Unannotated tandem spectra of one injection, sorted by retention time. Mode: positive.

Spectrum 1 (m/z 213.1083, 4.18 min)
main peaks, >25%	213.1058
other peaks, <25%	183.0846, 125.0263, 150.0693, 157.0858, 172.0510, 149.0598, 162.0094, 155.1008, 185.0750, 178.0869, 172.9567, 196.0253, 134.8495, 165.0648, 165.0914, 84.9590, 135.0493

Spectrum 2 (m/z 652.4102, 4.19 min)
main peaks, >25%	652.4138, 635.3881
other peaks, <25%	133.0846, 177.1073, 89.0561, 636.3948, 117.0902, 637.3918, 253.1434, 636.3287, 420.8075, 591.4393, 260.1231, 390.9940, 555.9873, 618.7029, 265.1572, 636.4551, 343.1529, 634.7901, 341.1168, 601.8303, 635.4707, 131.0638, 385.7845, 222.1447, 596.9968, 597.3542, 635.3184, 617.3609, 635.9710, 599.0991, 615.0846, 264.1458, 371.2337, 532.9728

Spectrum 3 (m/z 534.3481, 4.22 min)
main peaks, >25%	534.3488
other peaks, <25%	517.3227, 103.0756, 177.1102, 147.0970, 89.0571, 518.3291, 133.0852, 263.1137, 512.5073, 442.2372, 164.0751, 329.1013, 429.2673, 430.9331, 187.1065, 256.8212, 370.8482, 374.1538, 516.1241, 532.1315, 174.8799, 385.2552, 367.2264, 513.2529, 189.0572, 189.0983, 250.7899, 353.1744, 503.1599, 233.0751, 296.9437, 472.1953, 493.1965, 503.9301, 397.2475

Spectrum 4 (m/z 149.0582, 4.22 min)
main peaks, >25%	149.0603, 131.0861
other peaks, <25%	105.0306, 90.9766, 129.0232

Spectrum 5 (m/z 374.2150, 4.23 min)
main peaks, >25%	163.0708, 266.1349, 342.1913, 207.1002, 177.0867
other peaks, <25%	165.0866, 360.1920, 236.1249, 195.0961, 284.1476, 343.1946, 267.1343, 312.1841, 283.1480, 239.1224, 164.0788, 285.1483, 234.1100, 178.0948, 256.1071, 104.0694, 133.0830, 237.1104, 352.0962, 160.1093, 238.1159, 361.1953, 83.0731, 163.1013, 164.0593, 208.0999, 245.1625, 144.0752, 298.1190, 151.0675, 137.0592

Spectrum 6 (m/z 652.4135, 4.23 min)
main peaks, >25%	652.4130
other peaks, <25%	133.0807, 635.3943, 89.0605, 636.3930, 403.0478, 598.7707, 551.4928, 480.1173, 591.3470, 650.1870, 314.8710, 471.8969, 500.3614, 212.0134, 381.1021, 616.8156, 360.0736, 441.8217, 533.9464, 561.8302, 637.4218, 382.6932, 469.3978, 532.1573, 135.0360, 387.1914, 404.1962, 445.0976, 581.2114, 592.7924, 410.8103, 557.0148, 134.0855, 177.1116, 221.1186

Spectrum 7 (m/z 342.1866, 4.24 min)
main peaks, >25%	163.0698, 266.1330, 177.0866, 207.0979, 340.1776, 165.0874
other peaks, <25%	195.1000, 342.1843, 283.1482, 133.0843, 89.0608, 309.0858, 312.1689, 284.1487, 208.1007, 267.1342, 239.1444, 181.0700, 217.8316, 323.2083, 171.1496, 283.2663, 321.7116, 205.1219, 267.0652, 267.1722, 104.0564, 214.0901, 239.1218, 139.0702, 162.9783, 237.1251, 287.0591, 294.1247, 144.0793, 176.0733

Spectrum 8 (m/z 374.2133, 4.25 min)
main peaks, >25%	266.1348, 342.1886, 163.0706, 177.0862
other peaks, <25%	207.0971, 284.1452, 195.0972, 360.1947, 236.1271, 239.1246, 267.1372, 165.0864, 164.0750, 283.1501, 196.1003, 237.1335, 178.0905, 343.1899, 234.1137, 123.0677, 233.1556, 310.1679, 312.1732, 344.1955, 104.0718, 252.1424, 144.0752, 148.0585, 210.0976, 193.0862, 239.0825, 166.0794, 180.0973, 210.9881, 264.2175, 320.7764

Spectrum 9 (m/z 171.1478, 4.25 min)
main peaks, >25%	171.1482
other peaks, <25%	130.0188, 131.0825, 150.0092, 125.9858

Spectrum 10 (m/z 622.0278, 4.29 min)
main peaks, >25%	622.0284
other peaks, <25%	247.9256, 374.0192, 540.0058, 605.3646, 221.9248, 238.0908, 267.9437, 290.9385, 132.0973, 230.9291, 181.0786, 248.9196, 342.9827, 226.9175, 188.1121, 359.7057, 476.0014, 246.9266, 455.9878, 164.9604, 261.1161, 329.8733, 404.8549, 435.9781, 413.9645, 515.1588, 537.9673, 89.0577, 127.0829, 252.0992, 285.9494, 603.2043, 393.9615, 477.9510, 529.0853

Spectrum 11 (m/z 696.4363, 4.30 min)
main peaks, >25%	696.4374, 679.4103
other peaks, <25%	177.1087, 89.0584, 133.0810, 680.4050, 680.4374, 265.1651, 681.4258, 510.6661, 549.9282, 487.4167, 221.1405, 520.9880, 588.1957, 620.7081, 268.1709, 620.6758, 132.0391, 681.3572, 258.9455, 378.1523, 540.9523, 679.3568, 175.0963, 302.9784, 87.0418, 181.0833, 263.1253, 337.1597, 548.3367, 250.0725, 280.1025, 499.8857, 589.0714, 676.3624

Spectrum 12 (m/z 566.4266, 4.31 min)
main peaks, >25%	566.4243, 548.4209
other peaks, <25%	322.2405, 226.1880, 549.4116, 210.1655, 227.1733, 228.1525, 550.4354, 80.9454, 435.3402, 453.3448, 123.0837, 353.2171, 182.1226, 497.0306, 115.0984, 435.3876, 367.1986, 424.8186, 551.4427, 113.1026, 563.5112, 119.0119, 233.0500, 462.1313, 201.1284, 341.2082, 351.1509, 402.0973, 435.3105, 528.3024, 557.1315, 222.1001, 295.0649, 211.0635

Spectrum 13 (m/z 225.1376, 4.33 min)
main peaks, >25%	225.1399, 182.0835
other peaks, <25%	149.0603, 196.1077, 106.0246, 202.9749, 164.0649, 215.0813, 165.0912, 185.0711, 133.0630, 178.0467, 195.0851, 183.0862, 209.0817, 189.0536

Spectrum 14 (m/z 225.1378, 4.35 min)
main peaks, >25%	225.1380
other peaks, <25%	182.0841, 105.0342, 149.0542, 185.0828, 163.0689, 183.0860, 198.1284, 161.9429, 184.9499, 213.0684, 146.1159, 183.1319, 142.0043, 177.1212, 195.0937

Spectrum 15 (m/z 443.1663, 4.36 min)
main peaks, >25%	233.0771
other peaks, <25%	234.0801, 235.1247, 171.9664, 413.1929, 176.0611, 101.0561, 239.0369, 386.1308, 187.0842, 255.1608, 231.1043, 408.9202, 206.1521, 207.1027, 239.1329, 303.0358, 385.2317, 99.0765, 233.0436, 264.7955, 299.1206, 329.1424, 374.9357, 441.2744, 293.1313, 366.2287, 411.1643, 132.1026, 227.1206, 369.1633, 389.1871, 391.9909, 151.0700, 184.1152, 281.0586

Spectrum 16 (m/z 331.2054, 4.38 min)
main peaks, >25%	331.2067, 329.1934
other peaks, <25%	225.0956, 253.0964, 239.1277, 284.1554, 197.1275, 314.1747, 251.1008, 163.0632, 247.1511, 136.0630, 200.1031, 176.9919, 171.0111, 312.8737, 254.0561, 285.0601, 121.0864, 191.0941, 231.1869, 289.0640, 151.0707, 207.0999, 252.1093, 295.3687, 133.0975, 191.0024, 194.0934, 293.1155, 294.0613, 165.0740, 259.0078, 272.0269, 301.1578, 228.1478

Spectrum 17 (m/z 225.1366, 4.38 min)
main peaks, >25%	225.1371
other peaks, <25%	149.0549, 151.0701, 182.0800, 115.9564, 135.0402, 183.0903, 202.0130, 208.9621, 209.1085, 105.0286, 204.0671, 141.9523, 123.9836, 165.0831

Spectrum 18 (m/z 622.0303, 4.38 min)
main peaks, >25%	622.0322
other peaks, <25%	147.0988, 540.0104, 285.9510, 383.3625, 173.0933, 227.9115, 391.9673, 611.3344, 207.0599, 311.9502, 208.1044, 475.7704, 456.0100, 529.7745, 163.0648, 261.1066, 560.2560, 562.2075, 331.1152, 370.1487, 386.8517, 232.1188, 545.1519, 558.0213, 571.7245, 600.8949, 327.0916, 390.2027, 461.2176, 490.9730, 594.1271, 393.9864, 425.9472, 89.0569, 216.8591

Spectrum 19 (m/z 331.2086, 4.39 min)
main peaks, >25%	331.2072
other peaks, <25%	329.1918, 225.1101, 301.1565, 197.1535, 133.1041, 320.0082, 329.2590, 149.0636, 156.9760, 271.1401, 275.0952, 249.1088, 227.1183, 136.0613, 295.9696, 259.1084, 263.1822, 270.2178, 277.1772, 182.0750, 185.0352, 246.1230, 276.1275, 175.0382, 271.1628, 288.9691, 297.1704, 124.0384, 177.0767, 195.1023, 219.1473, 233.0802, 300.1091, 300.1413, 309.1316

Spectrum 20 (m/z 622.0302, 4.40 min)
main peaks, >25%	622.0261
other peaks, <25%	558.0214, 373.9590, 288.9220, 248.9170, 477.9857, 620.2773, 542.5052, 540.0045, 245.9334, 214.1465, 252.1666, 265.9399, 383.8405, 130.9716, 204.9684, 395.0648, 230.9702, 435.3786, 539.1965, 434.9598, 604.1532, 302.7476, 464.0291, 336.9051, 456.0109, 534.6926, 585.2699, 243.9247, 252.1159, 304.2047, 385.1007, 397.8513, 475.9971, 477.6909, 482.3044

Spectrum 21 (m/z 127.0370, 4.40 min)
main peaks, >25%	127.0369, 84.9578
other peaks, <25%	108.0431, 102.9712

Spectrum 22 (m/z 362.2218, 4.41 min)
main peaks, >25%	89.0574, 133.0841, 155.0953, 177.1080
other peaks, <25%	243.1540, 199.1248, 102.0649, 296.1587, 360.2260, 146.0891, 168.1043, 360.2843, 265.1767, 134.0907, 221.1370, 155.9382, 164.1003, 301.1695, 163.0732, 124.0781, 236.1425, 298.1848, 202.1035, 230.1391, 239.2478, 80.9449, 262.2136, 298.9764, 139.0723, 197.9642, 146.9995, 167.0994, 195.0552, 282.9887, 340.2041, 347.1508

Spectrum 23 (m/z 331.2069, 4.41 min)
main peaks, >25%	331.2077
other peaks, <25%	329.1924, 225.0394, 189.0207, 118.0841, 317.1653, 240.0698, 80.9464, 323.0954, 177.0907, 195.0856, 283.0361, 309.0641, 211.8727, 216.1032, 313.0648, 239.1285, 159.0895, 173.9647, 221.0516, 244.1403, 254.0529, 316.0786, 160.9970, 256.9383, 309.0335, 313.1591, 167.1046, 311.1396, 325.9142, 286.1557

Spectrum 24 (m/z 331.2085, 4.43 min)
main peaks, >25%	331.2090, 329.1917
other peaks, <25%	301.1630, 213.1469, 272.9271, 149.0968, 198.9454, 249.0222, 219.0672, 151.0947, 169.0891, 201.0816, 197.1216, 271.0413, 101.0695, 317.0581, 291.1336, 189.0836, 175.1096, 219.1054, 262.1612, 157.0850, 248.1633, 271.1162, 285.1489, 286.1495, 171.0420, 295.2073, 281.1635, 329.1404, 239.1177, 273.1071, 288.1204, 225.1113, 273.9014, 287.1974

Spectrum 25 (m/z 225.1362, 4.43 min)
main peaks, >25%	225.1394, 182.0833
other peaks, <25%	188.9673, 164.0697, 115.0749, 209.0132, 141.9602, 214.0762, 183.0875, 105.0316, 184.9262, 185.0658, 222.0786, 185.0218

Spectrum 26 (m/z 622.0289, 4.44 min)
main peaks, >25%	622.0290
other peaks, <25%	605.3787, 383.3663, 540.0040, 558.0088, 225.9327, 133.0876, 477.9865, 472.2256, 457.2021, 558.3559, 619.3643, 124.9929, 379.8605, 181.0908, 264.1984, 188.0136, 368.1113, 607.3709, 159.0970, 609.7122, 131.0823, 460.8405, 320.9483, 310.9961, 378.4051, 151.1100, 254.9269, 289.9398, 393.9554, 539.3125, 210.9274, 353.2162, 245.8996, 252.1363, 411.9682

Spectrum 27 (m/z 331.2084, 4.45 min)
main peaks, >25%	331.2067, 329.1920
other peaks, <25%	301.1583, 234.1256, 219.1168, 224.1400, 163.0689, 293.0007, 329.0192, 210.8760, 275.1705, 309.0168, 148.1166, 187.1164, 270.1380, 300.1327, 149.0598, 167.1054, 212.0982, 271.1975, 205.1887, 182.0649, 101.0000, 101.9916, 289.0978, 225.1059, 270.1941, 156.9500, 239.1206, 257.2207, 281.9250, 296.2358, 139.0733, 147.0945, 253.1577, 210.9540

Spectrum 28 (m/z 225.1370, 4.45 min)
main peaks, >25%	225.1380, 182.0823
other peaks, <25%	163.0342, 161.1268, 195.0448, 124.0083, 181.0963, 139.0273, 195.0950, 179.0943, 157.2053, 85.0604, 201.0055

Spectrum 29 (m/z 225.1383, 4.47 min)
main peaks, >25%	225.1375
other peaks, <25%	182.0810, 183.0924, 198.1378, 185.0228, 164.0731, 195.0544, 207.0890, 202.9981, 119.0314, 181.0587, 154.0641, 99.0684, 132.8848, 167.1384, 169.0860, 177.1477, 208.8596, 181.1017

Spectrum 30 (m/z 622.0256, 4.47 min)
main peaks, >25%	622.0255
other peaks, <25%	89.0578, 245.9366, 308.9456, 265.9438, 433.3719, 477.9839, 558.0107, 377.8898, 413.9779, 504.1506, 416.9470, 617.7194, 186.7883, 411.0968, 584.9979, 616.3203, 274.9307, 306.7672, 395.9640, 402.0571, 503.1642, 457.0403, 544.9695, 178.0931, 206.1060, 214.1696, 235.1487, 292.9227, 331.9518, 458.7918, 283.2068, 289.9491, 290.9216, 326.9111, 436.7665

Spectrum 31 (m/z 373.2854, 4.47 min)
main peaks, >25%	373.2818
other peaks, <25%	312.0205, 342.1797, 149.0138, 367.6629, 314.2491, 150.8923, 184.0954, 210.1304, 268.0505, 315.1496, 137.0864, 196.1309, 355.2255, 194.1154, 344.1762, 212.1404, 313.1377, 371.0163, 292.1766, 354.1764, 213.1049, 371.1469, 371.2927, 181.0782, 327.0384, 177.0944, 255.1092, 326.1383, 366.0724, 245.2122, 300.9028, 309.1620, 173.1203, 233.0821, 314.1852

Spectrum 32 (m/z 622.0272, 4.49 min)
main peaks, >25%	622.0266
other peaks, <25%	247.9353, 246.9258, 311.9724, 366.1260, 613.9438, 254.1349, 361.0442, 602.4760, 174.9635, 250.8905, 251.9635, 384.8413, 619.3702, 100.0382, 305.1048, 247.8982, 495.0110, 253.1805, 291.9248, 336.7628, 452.1895, 497.5155, 547.1600, 310.1982, 601.0646, 620.3269, 371.9714, 382.1623, 382.3567, 592.1550, 214.9547, 280.1579, 398.9684, 245.9343, 298.8390

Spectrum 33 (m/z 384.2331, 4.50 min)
main peaks, >25%	133.0837, 89.0579, 221.1360, 155.0975, 199.1266, 177.1130, 384.2318
other peaks, <25%	87.0421, 382.3015, 181.0797, 327.2529, 175.1287, 177.2075, 219.1333, 80.0315, 196.1692, 354.2191, 364.2826, 348.1748, 177.9460, 375.7279, 80.0545, 124.0788, 134.0821, 143.0844, 371.1377, 80.0728, 210.1100, 195.1135, 382.1906, 260.9492, 145.0924, 291.1656, 325.0437, 367.1619, 296.1780

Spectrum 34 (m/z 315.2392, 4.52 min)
main peaks, >25%	255.2053, 196.1673, 256.2043, 213.1921
other peaks, <25%	238.1760, 257.2050, 239.1795, 163.0704, 197.1611, 110.1103, 214.1986, 257.1768, 79.0238, 286.0985, 283.1233, 140.1051, 165.0865, 228.9391, 239.0897, 287.1641, 222.1473, 256.1347, 274.0566, 269.1151, 295.1070, 313.0911, 144.1040, 192.1702, 209.0146, 251.1733, 253.1097, 149.0656, 209.9269, 254.0794, 88.0236, 189.1358

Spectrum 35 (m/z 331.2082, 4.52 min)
main peaks, >25%	331.2086
other peaks, <25%	151.0706, 329.1958, 248.1105, 182.9561, 255.2065, 155.0803, 243.1528, 247.1152, 125.0600, 185.1203, 243.1080, 249.0228, 314.1839, 287.1271, 254.1213, 329.0538, 173.0017, 189.1737, 190.9614, 313.0533, 161.0945, 192.1124, 301.0782, 302.0754, 246.1860, 314.1409, 315.2148, 171.1266, 235.0304, 270.2420, 193.0374, 258.9172, 264.0706, 80.9460, 186.1284

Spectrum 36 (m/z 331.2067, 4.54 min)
main peaks, >25%	331.2099
other peaks, <25%	132.1086, 163.0731, 257.8419, 225.1041, 229.8955, 253.1040, 321.1411, 133.0976, 301.1841, 148.0737, 192.8495, 127.0870, 154.0934, 181.0830, 252.2054, 293.0176, 329.1902, 127.0103, 157.1000, 220.0243, 169.0841, 225.9562, 280.1819, 253.0766, 282.9743, 206.0819, 195.0785, 259.0530, 260.0817, 313.2328, 302.2255, 158.0992, 149.0529, 329.2933

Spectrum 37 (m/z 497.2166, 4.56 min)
main peaks, >25%	497.2205, 144.1003, 378.1353
other peaks, <25%	145.1056, 393.1162, 103.0946, 293.1029, 318.1445, 101.0848, 423.1433, 195.1424, 282.1244, 379.1309, 220.0889, 197.0931, 310.1516, 333.1297, 392.1402, 406.9691, 102.0876, 155.1079, 157.1252, 224.1248, 352.8503, 366.1188, 98.0586, 243.0273, 408.9996, 436.3309, 439.2344, 477.2604, 215.0531, 361.1061, 437.1812, 237.1181, 239.1314

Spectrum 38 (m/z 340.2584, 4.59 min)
main peaks, >25%	340.2577, 331.2516, 114.0895
other peaks, <25%	209.1647, 331.7552, 332.0292, 323.2440, 171.1513, 279.2021, 230.1386, 140.1047, 84.0754, 322.7782, 338.2669, 173.0787, 208.1337, 245.1569, 118.0894, 219.1395, 220.1747, 315.1192, 185.1311, 330.2244, 217.1492, 162.1388, 207.1324, 115.0761, 120.0736, 173.1087, 220.1528, 319.1214, 324.2182, 283.7163, 298.0073, 121.0577, 144.1005

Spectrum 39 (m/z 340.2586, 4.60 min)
main peaks, >25%	340.2589
other peaks, <25%	114.0915, 331.2533, 331.7584, 96.0786, 115.0948, 100.0703, 256.1068, 320.8742, 158.1005, 209.1650, 262.2091, 324.2840, 163.0879, 220.1291, 115.0765, 235.1045, 281.1965, 192.9968, 232.9988, 310.1351, 321.2179, 324.2083, 333.7163, 165.0859, 211.0806, 250.1257, 152.0730, 305.1263, 93.0142, 189.0712, 319.1863, 323.1844, 337.6805, 111.1184, 199.9656

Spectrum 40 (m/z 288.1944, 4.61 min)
main peaks, >25%	288.1942
other peaks, <25%	159.1214, 206.0765, 193.0911, 210.1469, 165.0826, 229.1521, 170.0952, 185.1369, 233.1528, 156.0778, 172.1090, 217.1252, 144.9576, 161.9919, 255.0412, 173.1254, 222.9098, 247.0614, 265.0766, 220.1342, 202.1283, 249.0814, 252.2128, 273.1119, 252.1645, 272.1308, 169.0880, 175.1457, 235.0408, 159.0993, 270.1845

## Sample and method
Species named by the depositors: Sediment community
MS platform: maXis
Study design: Standards and controls accompanying a study of the metabolome of Belizean sediment. The runs include pure compound standards, a resin blank and sediment extracts made with different solvents.
This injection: material: sediment extract; method: maXis
Data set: Standards and Controls Relating to Belizean Sediment Metabolome Analysis
Keywords: Sediment metabolome
